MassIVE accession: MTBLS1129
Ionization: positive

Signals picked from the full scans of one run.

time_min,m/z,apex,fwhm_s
0.03,158.027,3.0e4,18
0.06,232.930,6.2e3,3
0.09,220.023,6.1e3,15
0.09,126.995,3.7e3,2
0.10,185.115,7.5e3,17
0.12,257.979,7.3e3,3
0.12,232.927,6.2e3,6
0.14,129.978,4.2e3,8
0.15,231.907,5.3e3,3
0.15,279.096,7.4e3,5
0.16,279.092,6.5e3,3
0.17,156.043,7.1e3,2
0.18,274.968,3.6e3,3
0.18,220.166,4.9e3,13
0.21,218.974,4.7e3,3
0.22,126.989,4.7e3,11
0.22,279.096,7.2e3,7
0.23,232.930,6.3e3,4
0.23,241.979,3.8e3,3
0.23,216.086,3.3e3,7
0.24,231.907,5.3e3,3
0.24,232.927,6.0e3,8
0.25,307.911,3.4e3,2
0.26,145.000,3.9e3,4
0.27,218.977,4.8e3,4
0.27,301.115,4.0e3,1
0.27,303.113,3.5e3,2
0.27,295.121,1.8e4,2
0.27,297.117,1.2e4,2
0.27,305.148,1.0e4,2
0.27,322.139,3.7e3,2
0.28,129.137,2.5e4,2
0.28,265.146,1.4e4,2
0.28,259.143,7.5e3,2
0.29,112.111,1.8e4,2
0.29,272.936,5.0e3,2
0.29,146.165,1.5e4,2
0.29,215.224,5.6e3,2
0.30,293.121,3.3e3,3
0.30,168.024,5.7e3,2
0.30,289.928,5.6e3,13
0.30,145.005,5.6e3,5
0.30,271.916,5.2e3,6
0.30,323.092,4.8e3,2
0.30,216.950,4.5e3,2
0.30,300.077,4.2e3,1
0.30,186.036,4.1e3,2
0.30,256.954,3.8e3,3
0.30,159.560,3.6e3,2
0.30,172.956,3.2e3,14
0.31,241.999,3.2e4,2
0.31,123.040,3.1e4,2
0.31,257.979,2.0e4,2
0.31,187.057,1.8e4,2
0.31,151.036,1.8e4,2
0.31,223.990,1.5e4,2
0.31,239.966,1.4e4,2
0.31,82.012,1.3e4,2
0.31,260.010,1.3e4,2
0.31,169.045,1.2e4,1
0.31,198.941,1.1e4,2
0.31,146.029,9.0e3,2
0.31,274.965,8.5e3,2
0.31,301.039,8.2e3,1
0.31,126.996,6.8e3,1
0.31,230.889,6.0e3,3
0.31,168.566,5.0e3,2
0.31,224.989,4.5e3,1
0.31,341.103,4.3e3,2
0.31,275.987,3.9e3,2
0.31,73.531,3.3e3,2
0.32,147.111,5.2e4,2
0.32,84.080,1.9e4,1
0.32,405.000,2.0e4,1
0.32,169.094,1.4e4,1
0.32,389.022,1.3e4,1
0.32,427.154,9.9e3,1
0.32,321.037,8.9e3,1
0.32,337.011,6.7e3,1
0.32,459.105,6.3e3,1
0.32,188.176,3.9e3,1
0.32,269.022,3.5e3,2
0.33,343.029,6.0e4,1
0.33,359.003,5.1e4,1
0.33,320.872,3.8e4,2
0.33,304.896,3.4e4,2
0.33,336.845,2.2e4,2
0.33,327.054,1.8e4,1
0.33,226.952,1.7e4,2
0.33,578.941,1.7e4,1
0.33,288.923,1.6e4,2
0.33,200.041,1.5e4,2
0.33,546.995,1.4e4,1
0.33,420.972,1.4e4,1
0.33,374.975,1.4e4,2
0.33,456.847,1.2e4,1
0.33,440.871,1.1e4,1
0.33,189.161,1.1e4,1
0.33,479.007,9.4e3,1
0.33,556.950,6.1e3,1
